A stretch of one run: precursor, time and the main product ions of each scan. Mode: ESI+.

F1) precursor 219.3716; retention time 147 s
<moz>135.118 141.943 160.891 175.133 176.114 177.002 191.016 194.967 201.127 203.241</moz>
<intensity>71 30 29 31 76 42 43 40 100 38</intensity>

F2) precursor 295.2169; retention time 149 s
<moz>125.107 131.076 137.164 147.124 155.155 161.085 183.086 207.084 212.085 212.848 231.086 234.023 235.984 237.965 246.949 248.012 249.113 250.967 252.841 260.959 274.272 274.959 275.175 276.123 277.069 281.928 283.922 292.354</moz>
<intensity>17 21 17 17 13 53 15 18 16 22 13 22 54 14 21 20 20 22 21 17 12 33 22 18 100 14 23 25</intensity>

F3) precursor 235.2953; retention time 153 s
<moz>107.073 119.138 131.077 135.143 135.851 144.079 147.146 149.056 151.052 157.036 159.088 161.031 165.057 173.110 174.075 175.033 176.115 177.071 185.105 188.112 189.067 189.922 191.131 193.158 199.073 203.008 203.973 205.020 207.106 215.085 216.053 217.105 219.021 220.009 229.026</moz>
<intensity>13 19 15 10 6 7 25 13 11 15 92 8 6 11 12 43 25 8 20 7 100 46 73 19 14 33 9 13 50 10 23 39 48 6 6</intensity>

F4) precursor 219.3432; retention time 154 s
<moz>105.103 121.127 147.041 155.115 156.995 173.034 176.968 177.136 191.012 194.053 199.064 201.094 202.147</moz>
<intensity>73 61 46 47 68 58 57 84 46 46 100 69 61</intensity>

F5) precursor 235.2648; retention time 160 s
<moz>131.090 135.096 135.930 139.042 144.108 147.130 149.058 157.069 157.931 159.125 161.061 165.122 175.057 175.156 175.932 176.153 179.134 185.115 187.147 189.080 189.982 191.086 193.169 199.084 203.095 204.966 206.969 207.121 215.028 216.023 217.121 218.993 219.912</moz>
<intensity>38 12 13 37 27 27 13 45 17 100 33 15 60 11 24 19 34 74 21 76 53 72 21 10 98 23 44 22 19 30 45 82 16</intensity>

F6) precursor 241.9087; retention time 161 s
<moz>121.116 135.142 136.135 150.184 151.147 161.022 166.203 168.146 178.146 180.068 181.209 183.147 184.177 189.087 193.967 195.071 198.087 199.078 204.123 205.088 206.172 222.128 223.133 224.160 238.241</moz>
<intensity>3 4 3 8 2 2 5 2 7 4 3 3 4 2 2 7 2 4 2 6 27 81 18 100 3</intensity>

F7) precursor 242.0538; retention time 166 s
<moz>123.084 124.985 150.175 166.099 168.088 172.961 184.192 188.990 206.160 222.198 223.085 224.167</moz>
<intensity>2 3 5 3 2 6 6 3 26 22 11 100</intensity>

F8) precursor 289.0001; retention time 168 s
<moz>119.106 134.113 135.098 147.080 157.022 161.050 175.085 186.178 187.171 189.027 194.986 197.007 199.204 203.091 207.011 211.037 213.098 214.055 225.070 226.198 227.044 227.976 228.934 229.119 241.053 242.148 243.034 245.269 250.976 253.041 261.152 269.191 270.091 271.073 273.023 285.850</moz>
<intensity>9 11 10 14 6 20 37 6 11 10 6 8 12 21 6 35 16 6 11 8 17 8 9 10 22 11 9 6 6 17 23 100 26 80 8 7</intensity>

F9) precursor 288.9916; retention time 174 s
<moz>134.053 136.000 143.088 161.028 175.085 177.186 185.144 186.115 189.052 190.019 192.242 203.031 203.212 213.194 225.097 227.102 227.981 229.231 232.208 236.834 240.949 241.996 243.057 244.029 245.018 253.213 258.125 258.993 261.077 263.928 264.723 269.123 270.111 271.118 273.834 277.322</moz>
<intensity>11 7 12 14 48 9 17 11 20 7 7 16 9 9 23 18 9 16 7 15 9 9 11 12 8 7 7 24 21 10 11 100 49 55 8 13</intensity>

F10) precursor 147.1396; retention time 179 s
<moz>127.026 127.964 129.990 135.898 138.834</moz>
<intensity>40 100 24 32 42</intensity>

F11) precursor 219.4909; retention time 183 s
<moz>114.015 115.155 133.013 160.147 189.028 191.017 200.118 201.041 202.048 213.178 216.928</moz>
<intensity>30 48 33 29 46 36 48 100 46 28 92</intensity>

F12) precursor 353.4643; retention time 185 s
<moz>136.991 165.058 219.019 220.084 238.999 239.834 285.053 307.083 308.074 316.121 330.351 333.021 334.178 335.143 336.091</moz>
<intensity>2 2 17 17 3 2 2 100 6 4 3 2 14 2 5</intensity>

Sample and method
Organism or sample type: Fungi
Acquired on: amaZon X
Study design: Crude extracts of many fungal strains isolated from plant root endosphere were profiled by UPLC-ESI-MS/MS for chemotaxonomy. Each run is a different strain in pure culture.
Preparation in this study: Crude extracts of fungal strains in pure culture analysed by UPLC-ESI-MS/MS on an amaZon X ion trap.
Sample: setting: root endosphere isolate; method: UPLC-ESI-MS/MS, amaZon X; material: crude extract of pure fungal culture
Study: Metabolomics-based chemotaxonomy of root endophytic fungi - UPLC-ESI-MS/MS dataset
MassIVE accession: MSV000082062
